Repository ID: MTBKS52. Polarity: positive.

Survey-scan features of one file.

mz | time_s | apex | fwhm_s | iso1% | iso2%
375.014 | 282 | 2.8e1 | 3 | - | -
756.332 | 282 | 2.5e1 | 3 | - | -
754.267 | 283 | 4.2e1 | 3 | - | -
111.021 | 284 | 3.7e1 | 19 | - | -
374.142 | 284 | 1.9e1 | 4 | - | -
831.248 | 284 | 8.8e1 | 3 | 47 | 20
735.914 | 284 | 2.9e1 | 4 | - | -
736.396 | 284 | 2.7e1 | 4 | - | -
130.970 | 287 | 4.6e1 | 18 | - | -
787.220 | 288 | 4.5e1 | 3 | - | -
128.956 | 289 | 4.2e1 | 13 | - | -
758.379 | 289 | 5.0e1 | 3 | - | -
758.713 | 290 | 2.9e1 | 4 | - | -
823.221 | 290 | 5.5e1 | 4 | - | -
428.080 | 290 | 3.9e1 | 3 | - | -
854.142 | 291 | 6.7e1 | 4 | - | -
1601.465 | 291 | 6.4e1 | 3 | - | -
801.877 | 291 | 3.4e1 | 4 | - | -
1624.381 | 291 | 2.5e1 | 3 | 136 | -
809.172 | 292 | 3.5e1 | 5 | 46 | -
1595.356 | 292 | 5.5e1 | 4 | - | -
799.182 | 292 | 3.1e1 | 2 | - | -
1565.388 | 292 | 2.8e1 | 4 | - | -
1265.362 | 292 | 2.3e1 | 3 | - | -
625.295 | 292 | 2.3e1 | 4 | - | -
798.700 | 292 | 1.9e1 | 4 | - | -
1564.359 | 292 | 1.9e1 | 3 | - | -
413.077 | 293 | 3.3e1 | 4 | - | -
649.094 | 293 | 2.9e1 | 3 | - | -
414.075 | 293 | 2.4e1 | 4 | - | -
479.112 | 293 | 2.4e1 | 5 | - | -
793.207 | 294 | 4.6e1 | 6 | - | -
785.218 | 294 | 3.6e1 | 4 | 61 | -
946.308 | 294 | 3.2e1 | 4 | - | -
525.155 | 294 | 2.8e1 | 3 | - | -
348.088 | 295 | 6.2e1 | 3 | - | -
569.193 | 295 | 2.2e1 | 4 | - | -
225.082 | 296 | 6.8e1 | 4 | - | -
789.173 | 296 | 3.3e1 | 3 | - | -
141.962 | 297 | 5.4e1 | 15 | - | -
186.963 | 297 | 2.2e1 | 5 | - | -
219.109 | 297 | 2.1e1 | 4 | - | -
581.157 | 297 | 6.4e1 | 5 | - | -
578.164 | 298 | 5.5e1 | 5 | - | -
581.170 | 298 | 5.3e1 | 4 | - | -
580.189 | 298 | 3.5e1 | 3 | - | -
787.196 | 298 | 2.1e1 | 5 | - | -
102.093 | 298 | 1.9e1 | 4 | - | -
355.125 | 298 | 7.7e1 | 3 | - | -
182.194 | 298 | 5.3e1 | 5 | - | -
130.972 | 298 | 4.6e1 | 3 | - | -
495.142 | 299 | 4.7e1 | 4 | - | -
976.326 | 299 | 2.4e1 | 3 | - | -
672.219 | 300 | 6.8e1 | 4 | - | -
115.966 | 300 | 1.8e1 | 6 | - | -
594.282 | 301 | 7.7e1 | 11 | - | -
189.096 | 301 | 5.3e1 | 4 | - | -
511.248 | 301 | 2.9e1 | 3 | - | -
493.140 | 302 | 5.8e1 | 4 | - | -
693.126 | 302 | 2.0e1 | 3 | - | -
701.172 | 302 | 4.8e1 | 4 | - | -
624.276 | 303 | 4.3e1 | 6 | - | -
237.116 | 303 | 3.8e1 | 4 | - | -
677.166 | 303 | 1.9e1 | 4 | - | -
186.959 | 303 | 2.4e1 | 4 | - | -
589.203 | 304 | 4.5e1 | 4 | - | -
596.282 | 305 | 2.5e1 | 3 | - | -
113.969 | 305 | 4.9e1 | 5 | - | -
128.958 | 306 | 4.2e1 | 12 | - | -
112.018 | 306 | 2.1e1 | 11 | - | -
470.266 | 306 | 4.4e1 | 4 | - | -
127.041 | 306 | 4.3e1 | 4 | - | -
552.263 | 308 | 6.8e1 | 4 | - | -
569.196 | 308 | 5.8e1 | 3 | - | -
102.094 | 308 | 1.9e1 | 11 | - | -
787.226 | 309 | 8.8e1 | 6 | 42 | 18
393.211 | 309 | 5.9e1 | 4 | - | -
141.963 | 310 | 4.9e1 | 13 | - | -
588.335 | 310 | 8.7e1 | 4 | - | -
589.326 | 310 | 2.4e1 | 4 | - | -
800.195 | 311 | 3.3e1 | 3 | - | -
336.188 | 311 | 2.6e1 | 2 | - | -
607.182 | 312 | 6.9e1 | 2 | - | -
477.291 | 312 | 3.6e1 | 3 | - | -
503.202 | 312 | 6.8e1 | 3 | - | -
433.119 | 312 | 5.0e1 | 2 | - | -
154.999 | 312 | 1.8e1 | 4 | - | -
357.137 | 313 | 4.2e1 | 3 | - | -
416.273 | 313 | 2.7e1 | 3 | - | -
786.224 | 313 | 2.6e1 | 4 | - | -
449.123 | 313 | 2.3e1 | 3 | - | -
209.158 | 314 | 7.5e1 | 2 | - | -
123.048 | 314 | 2.7e1 | 4 | - | -
393.197 | 314 | 2.0e1 | 4 | - | -
105.034 | 315 | 3.4e1 | 3 | - | -
550.249 | 315 | 3.9e1 | 5 | - | -
186.961 | 315 | 3.2e1 | 5 | - | -
149.031 | 316 | 5.1e1 | 3 | - | -
163.042 | 316 | 2.4e1 | 3 | - | -
875.204 | 316 | 2.2e1 | 4 | - | -
592.067 | 317 | 5.7e1 | 5 | - | -
830.210 | 317 | 4.7e1 | 4 | - | -
731.268 | 317 | 2.7e1 | 2 | - | -
773.238 | 317 | 1.8e1 | 3 | - | -
1530.325 | 318 | 5.6e1 | 3 | 98 | -
509.137 | 318 | 3.2e1 | 5 | - | -
1242.427 | 318 | 3.1e1 | 2 | - | -
1007.277 | 318 | 2.9e1 | 4 | - | -
330.082 | 318 | 2.7e1 | 4 | - | -
522.252 | 319 | 8.4e1 | 3 | - | -
757.206 | 319 | 6.0e1 | 4 | - | -
589.110 | 319 | 2.3e1 | 4 | - | -
588.088 | 319 | 5.3e1 | 3 | - | -
525.129 | 319 | 4.1e1 | 4 | - | -
999.257 | 319 | 3.0e1 | 4 | - | -
351.074 | 320 | 5.7e1 | 3 | - | -
508.123 | 320 | 3.8e1 | 5 | - | -
133.101 | 321 | 6.7e1 | 2 | - | -
845.225 | 321 | 6.2e1 | 4 | - | -
209.158 | 321 | 3.2e1 | 3 | - | -
846.242 | 321 | 1.9e1 | 3 | - | -
993.304 | 322 | 4.0e1 | 3 | - | -
801.238 | 322 | 3.2e1 | 4 | - | -
463.138 | 323 | 6.5e1 | 3 | - | -
130.969 | 324 | 4.9e1 | 10 | - | -
186.956 | 324 | 3.0e1 | 4 | - | -
112.018 | 324 | 2.3e1 | 9 | - | -
155.004 | 324 | 1.8e1 | 5 | - | -
111.984 | 324 | 1.8e1 | 4 | - | -
801.255 | 325 | 2.2e1 | 3 | - | -
520.240 | 325 | 5.7e1 | 7 | - | -
130.972 | 327 | 4.2e1 | 5 | - | -
111.022 | 328 | 5.4e1 | 13 | - | -
130.967 | 329 | 5.6e1 | 3 | - | -
186.960 | 329 | 3.3e1 | 6 | - | -
845.213 | 330 | 2.0e1 | 3 | - | -
158.963 | 330 | 8.4e1 | 4 | 16 | -
771.218 | 331 | 5.4e1 | 6 | - | -
963.284 | 331 | 4.3e1 | 4 | - | -
671.212 | 332 | 8.5e1 | 5 | 44 | -
759.222 | 332 | 8.5e1 | 3 | - | -
714.210 | 332 | 4.6e1 | 4 | - | -
736.238 | 332 | 3.6e1 | 5 | - | -
963.304 | 332 | 3.1e1 | 5 | - | -
211.137 | 332 | 3.2e1 | 2 | - | -
641.193 | 332 | 2.8e1 | 3 | - | -
177.059 | 333 | 2.4e1 | 4 | - | -
285.174 | 333 | 1.8e1 | 4 | - | -
715.207 | 333 | 7.2e1 | 4 | - | -
716.198 | 334 | 3.1e1 | 2 | - | -
597.166 | 334 | 2.8e1 | 4 | - | -
285.068 | 334 | 2.5e1 | 2 | - | -
225.048 | 334 | 2.5e1 | 3 | - | -
317.256 | 334 | 5.7e1 | 3 | - | -
595.303 | 335 | 5.8e1 | 3 | - | -
271.192 | 335 | 4.4e1 | 4 | - | -
741.269 | 337 | 2.1e1 | 4 | - | -
113.967 | 338 | 6.0e1 | 21 | - | -
186.959 | 338 | 3.1e1 | 3 | - | -
401.172 | 338 | 2.3e1 | 4 | - | -
111.021 | 338 | 5.2e1 | 12 | - | -
468.248 | 338 | 2.5e1 | 3 | - | -
997.318 | 339 | 2.4e1 | 2 | 67 | -
563.286 | 339 | 5.1e1 | 4 | - | -
766.303 | 339 | 3.4e1 | 3 | - | -
600.320 | 339 | 3.0e1 | 4 | - | -
771.254 | 340 | 4.9e1 | 4 | - | -
113.969 | 341 | 5.8e1 | 5 | - | -
186.964 | 341 | 3.0e1 | 8 | - | -
158.004 | 341 | 1.8e1 | 6 | - | -
102.095 | 342 | 2.3e1 | 18 | - | -
859.221 | 342 | 2.3e1 | 4 | - | -
494.142 | 343 | 2.4e1 | 5 | - | -
112.016 | 343 | 2.2e1 | 12 | - | -
141.962 | 343 | 6.1e1 | 38 | - | -
773.268 | 343 | 6.0e1 | 4 | - | -
130.968 | 343 | 5.0e1 | 7 | - | -
186.960 | 344 | 3.4e1 | 10 | - | -
100.511 | 344 | 1.9e1 | 11 | - | -
493.149 | 345 | 4.3e1 | 4 | - | -
110.020 | 346 | 2.0e1 | 15 | - | -
130.972 | 347 | 5.2e1 | 9 | - | -
111.986 | 347 | 1.8e1 | 8 | - | -
985.154 | 347 | 1.7e1 | 5 | - | -
925.226 | 348 | 4.2e1 | 4 | - | -
451.259 | 348 | 2.9e1 | 3 | - | -
1310.211 | 348 | 7.5e1 | 2 | - | -
719.226 | 350 | 5.8e1 | 4 | - | -
754.275 | 350 | 4.9e1 | 4 | - | -
219.106 | 351 | 4.1e1 | 2 | - | -
210.026 | 351 | 2.6e1 | 2 | - | -
227.028 | 351 | 2.4e1 | 3 | - | -
113.966 | 352 | 6.4e1 | 8 | - | -
177.062 | 352 | 2.2e1 | 6 | - | -
775.226 | 354 | 6.4e1 | 5 | 46 | -
121.029 | 354 | 4.3e1 | 4 | - | -
139.041 | 354 | 8.6e1 | 4 | - | -
237.962 | 354 | 7.4e1 | 4 | - | -
831.250 | 354 | 5.7e1 | 4 | - | -
341.144 | 356 | 3.7e1 | 3 | - | -
